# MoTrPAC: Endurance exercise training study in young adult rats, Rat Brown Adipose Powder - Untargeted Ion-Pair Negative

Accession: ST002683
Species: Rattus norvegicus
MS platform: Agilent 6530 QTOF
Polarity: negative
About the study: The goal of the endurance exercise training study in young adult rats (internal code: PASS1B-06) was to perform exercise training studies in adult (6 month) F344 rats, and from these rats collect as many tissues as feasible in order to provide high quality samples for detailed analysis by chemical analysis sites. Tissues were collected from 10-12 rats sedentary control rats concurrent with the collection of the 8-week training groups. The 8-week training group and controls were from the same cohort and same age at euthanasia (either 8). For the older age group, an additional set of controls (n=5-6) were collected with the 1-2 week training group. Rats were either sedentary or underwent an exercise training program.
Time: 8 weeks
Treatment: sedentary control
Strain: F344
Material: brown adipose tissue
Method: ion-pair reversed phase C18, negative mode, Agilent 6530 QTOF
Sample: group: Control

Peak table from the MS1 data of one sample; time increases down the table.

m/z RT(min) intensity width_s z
419.005 13.25 2.6e3 11 -
879.056 13.25 2.5e3 26 -
881.047 13.25 2.1e3 12 -
484.253 13.27 5.4e3 6 -
595.026 13.27 4.5e3 66 -
567.023 13.27 4.1e3 36 1
625.037 13.27 3.9e3 26 -
757.032 13.27 3.4e3 21 -
532.020 13.27 2.6e3 42 -
418.281 13.27 2.2e3 4 -
657.035 13.28 5.1e3 49 -
505.016 13.28 4.7e3 38 -
603.029 13.28 4.1e3 16 -
861.053 13.28 3.0e3 24 -
859.055 13.28 2.6e3 49 -
761.161 13.28 2.6e3 4 -
660.035 13.28 2.5e3 8 -
831.041 13.28 2.5e3 11 -
638.039 13.28 2.3e3 14 -
877.062 13.28 2.2e3 8 -
561.023 13.30 4.1e3 15 -
936.236 13.30 4.1e3 6 -
541.026 13.30 3.5e3 36 -
143.992 13.30 3.0e3 36 -
885.048 13.30 2.4e3 22 -
586.022 13.30 2.2e3 9 -
447.010 13.30 2.2e3 19 -
569.024 13.32 6.2e3 46 -
615.034 13.32 5.4e3 23 -
773.039 13.32 4.6e3 24 -
609.033 13.32 4.5e3 4 1
527.015 13.32 3.5e3 35 -
598.034 13.32 2.9e3 50 -
867.057 13.32 2.8e3 48 -
877.050 13.32 2.7e3 26 -
453.010 13.32 2.6e3 19 -
742.042 13.32 2.5e3 25 -
457.015 13.32 2.3e3 8 -
914.194 13.32 2.2e3 15 -
572.026 13.32 2.1e3 22 -
579.026 13.33 4.5e3 56 -
525.017 13.33 3.8e3 28 -
833.052 13.33 3.5e3 48 -
843.056 13.33 3.5e3 51 -
491.006 13.33 3.4e3 27 -
869.061 13.33 3.1e3 52 -
477.017 13.33 3.1e3 31 -
594.035 13.33 2.9e3 27 -
881.061 13.33 2.8e3 49 1
897.052 13.33 2.2e3 23 -
601.028 13.35 6.2e3 40 1
537.020 13.35 5.6e3 48 -
617.025 13.35 4.7e3 64 -
819.052 13.35 4.6e3 41 -
621.030 13.35 4.3e3 63 1
653.032 13.35 4.0e3 15 -
503.014 13.35 3.4e3 39 -
469.016 13.35 2.7e3 19 -
507.015 13.35 2.7e3 8 1
582.027 13.35 2.6e3 25 -
463.009 13.35 2.4e3 30 -
534.025 13.35 2.1e3 11 -
623.029 13.37 5.1e3 23 -
575.029 13.37 4.6e3 47 -
508.251 13.37 4.4e3 5 -
530.233 13.37 4.4e3 5 -
535.015 13.37 3.8e3 28 -
531.016 13.37 3.7e3 27 -
837.043 13.37 3.4e3 20 -
853.053 13.37 3.1e3 49 -
738.043 13.37 2.7e3 13 -
678.046 13.37 2.7e3 15 -
481.010 13.37 2.6e3 11 -
419.000 13.37 2.4e3 21 -
754.053 13.37 2.2e3 15 -
700.187 13.37 2.2e3 4 -
756.056 13.37 2.1e3 7 -
647.031 13.38 5.7e3 47 -
555.016 13.38 5.3e3 49 -
643.033 13.38 5.2e3 31 -
637.030 13.38 5.0e3 24 -
597.023 13.38 4.8e3 31 -
625.029 13.38 4.5e3 57 -
809.046 13.38 4.2e3 44 -
821.052 13.38 4.2e3 32 -
547.016 13.38 4.0e3 28 -
839.049 13.38 3.2e3 21 1
634.035 13.38 3.2e3 30 -
499.014 13.38 3.0e3 13 -
471.008 13.38 2.8e3 26 -
602.030 13.38 2.8e3 13 -
439.006 13.38 2.6e3 39 -
461.010 13.38 2.4e3 7 -
588.028 13.38 2.3e3 33 -
677.032 13.40 5.7e3 54 -
631.026 13.40 5.5e3 56 -
613.028 13.40 5.5e3 44 -
679.033 13.40 5.1e3 49 -
707.037 13.40 5.0e3 49 -
627.029 13.40 4.9e3 61 1
591.019 13.40 4.8e3 33 -
565.023 13.40 4.7e3 16 1
607.028 13.40 4.5e3 19 1
667.035 13.40 4.4e3 11 -
817.053 13.40 4.2e3 45 -
612.035 13.40 3.4e3 29 -
507.010 13.40 2.9e3 26 -
425.004 13.40 2.2e3 23 -
651.029 13.42 6.4e3 47 -
645.030 13.42 6.0e3 51 -
721.038 13.42 5.1e3 52 -
599.024 13.42 5.1e3 54 1
593.029 13.42 4.4e3 30 -
763.034 13.42 4.4e3 23 -
807.048 13.42 4.2e3 46 -
829.049 13.42 3.9e3 22 -
571.021 13.42 3.7e3 27 -
837.054 13.42 3.7e3 25 -
589.030 13.42 3.6e3 29 -
521.011 13.42 3.5e3 23 -
658.041 13.42 3.1e3 52 -
650.038 13.42 2.8e3 22 -
636.030 13.42 2.8e3 12 -
660.042 13.42 2.7e3 9 -
584.029 13.42 2.6e3 29 -
885.065 13.42 2.6e3 38 -
457.005 13.42 2.6e3 19 -
901.054 13.42 2.5e3 8 -
592.037 13.42 2.4e3 17 -
891.054 13.42 2.3e3 30 -
546.021 13.42 2.2e3 17 -
619.025 13.43 6.5e3 46 1
587.021 13.43 6.0e3 52 -
691.035 13.43 5.2e3 55 -
755.043 13.43 5.2e3 52 -
685.040 13.43 4.8e3 35 -
539.011 13.43 3.7e3 28 -
557.027 13.43 3.4e3 27 -
596.033 13.43 3.1e3 13 -
871.060 13.43 2.4e3 24 -
806.049 13.43 2.3e3 19 -
465.010 13.43 2.3e3 11 -
899.057 13.43 2.2e3 32 -
562.025 13.43 2.2e3 16 -
633.031 13.45 6.3e3 49 1
665.031 13.45 5.9e3 38 -
581.024 13.45 5.5e3 51 -
458.240 13.45 5.3e3 5 -
649.025 13.45 5.2e3 54 -
705.037 13.45 4.9e3 46 -
769.044 13.45 4.8e3 49 -
611.031 13.45 4.8e3 38 -
815.051 13.45 4.5e3 46 -
795.044 13.45 4.2e3 46 1
799.048 13.45 4.2e3 49 -
549.018 13.45 4.2e3 25 -
835.053 13.45 3.7e3 49 -
545.019 13.45 3.7e3 41 -
599.262 13.45 3.5e3 5 -
676.041 13.45 3.2e3 19 -
479.017 13.45 2.5e3 25 -
528.067 13.45 2.4e3 6 -
437.010 13.45 2.3e3 24 -
903.053 13.45 2.2e3 30 -
638.045 13.45 2.2e3 6 -
810.056 13.45 2.1e3 23 -
697.036 13.47 5.8e3 50 -
723.039 13.47 5.2e3 54 -
639.033 13.47 4.8e3 57 1
671.035 13.47 4.7e3 54 -
735.042 13.47 4.7e3 42 -
785.047 13.47 4.6e3 53 -
781.047 13.47 4.5e3 45 1
555.354 13.47 4.4e3 5 -
801.050 13.47 4.2e3 34 -
811.051 13.47 4.0e3 38 -
847.057 13.47 3.3e3 41 -
702.037 13.47 3.2e3 16 -
646.032 13.47 3.0e3 48 -
626.034 13.47 3.0e3 35 -
700.033 13.47 2.8e3 18 -
863.057 13.47 2.7e3 43 1
529.065 13.47 2.7e3 6 -
877.067 13.47 2.3e3 23 -
663.028 13.48 5.9e3 55 -
765.043 13.48 5.2e3 38 -
775.043 13.48 4.9e3 45 -
805.048 13.48 4.5e3 44 -
892.211 13.48 4.5e3 7 1
541.010 13.48 3.9e3 14 -
849.056 13.48 3.1e3 44 -
642.042 13.48 3.0e3 59 -
851.051 13.48 3.0e3 25 -
489.009 13.48 2.7e3 31 -
873.054 13.48 2.7e3 57 -
861.060 13.48 2.7e3 27 -
887.060 13.48 2.3e3 50 -
608.029 13.48 2.2e3 27 -
316.921 13.50 9.3e3 48 -
751.041 13.50 6.4e3 39 -
745.035 13.50 5.8e3 48 1
731.036 13.50 5.5e3 43 -
689.037 13.50 5.4e3 52 -
767.045 13.50 4.5e3 43 -
823.049 13.50 4.1e3 48 -
704.049 13.50 3.3e3 33 -
614.030 13.50 3.2e3 26 -
782.051 13.50 2.9e3 34 -
772.050 13.50 2.9e3 19 -
875.064 13.50 2.7e3 28 -
616.038 13.50 2.7e3 35 -
606.034 13.50 2.7e3 41 -
497.014 13.50 2.6e3 13 -
804.059 13.50 2.3e3 5 -
727.034 13.52 7.1e3 47 -
741.040 13.52 5.7e3 45 -
673.035 13.52 4.9e3 39 -
777.039 13.52 4.8e3 42 -
523.012 13.52 4.7e3 50 1
793.050 13.52 4.6e3 47 -
685.032 13.52 4.6e3 28 -
717.039 13.52 4.5e3 52 -
797.045 13.52 4.4e3 43 -
585.018 13.52 4.3e3 41 -
632.027 13.52 3.7e3 51 -
855.055 13.52 3.5e3 45 -
831.052 13.52 3.3e3 40 -
680.036 13.52 2.9e3 9 -
644.040 13.52 2.9e3 12 -
796.057 13.52 2.5e3 17 -
503.005 13.52 2.5e3 25 -
552.013 13.52 2.4e3 22 -
604.028 13.52 2.2e3 9 -
711.035 13.53 5.9e3 46 -
695.033 13.53 5.7e3 49 -
733.037 13.53 5.6e3 50 1
739.041 13.53 5.5e3 48 -
605.021 13.53 5.2e3 22 -
659.033 13.53 5.2e3 56 -
743.038 13.53 5.2e3 36 -
753.044 13.53 5.2e3 50 -
779.045 13.53 4.8e3 42 -
655.023 13.53 4.8e3 32 -
791.045 13.53 4.8e3 47 -
763.041 13.53 4.7e3 33 -
575.019 13.53 3.9e3 17 -
827.053 13.53 3.6e3 23 -
666.034 13.53 3.3e3 52 -
766.053 13.53 3.1e3 42 -
839.057 13.53 3.1e3 25 -
614.026 13.53 3.1e3 22 -
475.010 13.53 3.0e3 27 -
624.032 13.53 2.6e3 27 -
580.033 13.53 2.4e3 19 -
451.001 13.53 2.2e3 15 -
759.039 13.55 5.1e3 53 -
829.058 13.55 3.7e3 25 -
813.056 13.55 3.6e3 22 -
825.054 13.55 3.5e3 53 -
670.033 13.55 3.5e3 26 -
722.045 13.55 3.5e3 40 -
788.055 13.55 3.0e3 30 -
776.049 13.55 2.9e3 29 -
600.027 13.55 2.7e3 18 -
851.065 13.55 2.7e3 13 -
618.025 13.55 2.6e3 61 -
637.021 13.57 5.9e3 27 1
757.043 13.57 5.5e3 38 -
661.031 13.57 5.5e3 53 1
699.031 13.57 4.9e3 60 1
783.050 13.57 4.7e3 46 1
803.046 13.57 4.6e3 50 -
635.020 13.57 4.4e3 23 -
513.013 13.57 4.3e3 30 -
692.043 13.57 3.5e3 41 -
690.044 13.57 3.3e3 42 -
845.060 13.57 2.9e3 32 -
720.051 13.57 2.9e3 15 -
650.026 13.57 2.9e3 46 -
602.023 13.57 2.5e3 7 -
485.013 13.57 2.4e3 8 -
493.009 13.57 2.2e3 26 -
725.037 13.58 5.5e3 50 -
675.035 13.58 5.1e3 37 -
687.028 13.58 5.1e3 31 -
703.039 13.58 4.9e3 52 1
749.046 13.58 4.7e3 50 1
573.015 13.58 4.4e3 40 -
696.039 13.58 4.0e3 36 -
603.016 13.58 3.7e3 21 -
650.020 13.58 3.4e3 15 -
634.027 13.58 3.4e3 21 -
553.013 13.58 3.3e3 12 -
652.035 13.58 3.3e3 41 -
656.046 13.58 3.1e3 56 -
668.031 13.58 2.8e3 9 -
628.032 13.58 2.7e3 22 -
873.065 13.58 2.5e3 16 -
511.006 13.58 2.4e3 17 -
499.009 13.58 2.2e3 9 -
510.129 13.60 7.0e3 5 -
787.048 13.60 6.7e3 27 -
747.042 13.60 5.8e3 43 -
693.034 13.60 5.6e3 50 -
709.036 13.60 5.5e3 52 1
681.028 13.60 5.3e3 51 1
789.046 13.60 5.2e3 40 -
737.042 13.60 5.0e3 34 -
532.112 13.60 4.9e3 5 -
761.043 13.60 4.8e3 40 -
583.018 13.60 4.5e3 4 1
617.087 13.60 4.3e3 6 1
754.044 13.60 3.5e3 15 -
543.014 13.60 3.3e3 16 -
678.039 13.60 3.1e3 34 -
672.044 13.60 3.1e3 40 -
630.033 13.60 3.0e3 48 -
541.004 13.60 2.7e3 17 -
808.059 13.60 2.7e3 26 -
957.006 13.60 2.6e3 4 -
893.075 13.60 2.3e3 16 -
832.056 13.60 2.2e3 7 -
771.045 13.62 5.4e3 42 -
577.017 13.62 4.2e3 17 -
611.022 13.62 3.8e3 22 -
702.048 13.62 3.7e3 18 -
730.046 13.62 3.3e3 48 -
712.042 13.62 3.1e3 20 -
616.028 13.62 2.8e3 17 -
664.355 13.62 2.4e3 6 -
850.065 13.62 2.4e3 24 -
820.050 13.62 2.3e3 34 -
594.029 13.62 2.2e3 12 -
879.057 13.62 2.1e3 15 1
715.038 13.63 6.0e3 42 1
667.027 13.63 4.8e3 22 -
698.039 13.63 3.9e3 34 -
728.040 13.63 3.8e3 22 -
740.046 13.63 3.7e3 43 -
774.050 13.63 3.1e3 45 -
732.046 13.63 3.1e3 45 -
756.052 13.63 3.0e3 48 -
736.052 13.63 2.8e3 39 -
624.033 13.63 2.2e3 13 -
445.199 13.65 6.5e3 4 -
683.034 13.65 6.2e3 47 1
701.033 13.65 6.1e3 44 -
669.029 13.65 6.0e3 40 -
719.036 13.65 5.2e3 50 1
605.014 13.65 5.0e3 13 -
473.268 13.65 4.7e3 6 -
643.026 13.65 4.4e3 21 -
569.013 13.65 3.9e3 12 1
797.052 13.65 3.6e3 15 1
682.027 13.65 3.4e3 20 -
680.041 13.65 3.3e3 41 -
688.033 13.65 3.3e3 10 -
706.045 13.65 3.3e3 37 -
758.048 13.65 3.2e3 45 -
768.051 13.65 3.0e3 34 -
802.055 13.65 2.9e3 44 -
686.043 13.65 2.8e3 49 -
778.047 13.65 2.7e3 30 -
818.059 13.65 2.6e3 29 -
800.053 13.65 2.6e3 29 -
796.045 13.65 2.6e3 10 -
822.058 13.65 2.6e3 41 -
1081.718 13.67 8.8e3 51 -
729.038 13.67 5.6e3 46 -
430.291 13.67 4.6e3 6 -
708.038 13.67 3.5e3 27 -
694.041 13.67 3.5e3 50 -
744.044 13.67 3.4e3 35 -
760.047 13.67 3.2e3 39 -
676.036 13.67 3.2e3 13 -
748.050 13.67 3.1e3 45 -
674.042 13.67 3.1e3 32 -
831.064 13.67 2.9e3 8 -
610.022 13.67 2.9e3 11 -
841.058 13.67 2.7e3 20 -
780.052 13.67 2.7e3 37 -
636.030 13.67 2.5e3 8 -
816.054 13.67 2.4e3 50 -
468.998 13.67 2.2e3 14 -
362.158 13.68 7.3e3 5 -
359.185 13.68 6.0e3 5 -
713.030 13.68 6.0e3 49 1
664.032 13.68 3.9e3 37 -
762.052 13.68 3.8e3 34 -
726.043 13.68 3.5e3 38 -
708.047 13.68 3.3e3 44 -
660.037 13.68 3.3e3 26 -
786.052 13.68 3.1e3 34 -
644.026 13.68 3.0e3 17 -
834.055 13.68 2.8e3 42 -
826.049 13.68 2.6e3 31 -
824.058 13.68 2.4e3 23 -
838.062 13.68 2.2e3 21 -
870.065 13.68 2.1e3 28 -
996.741 13.70 9.6e3 56 -
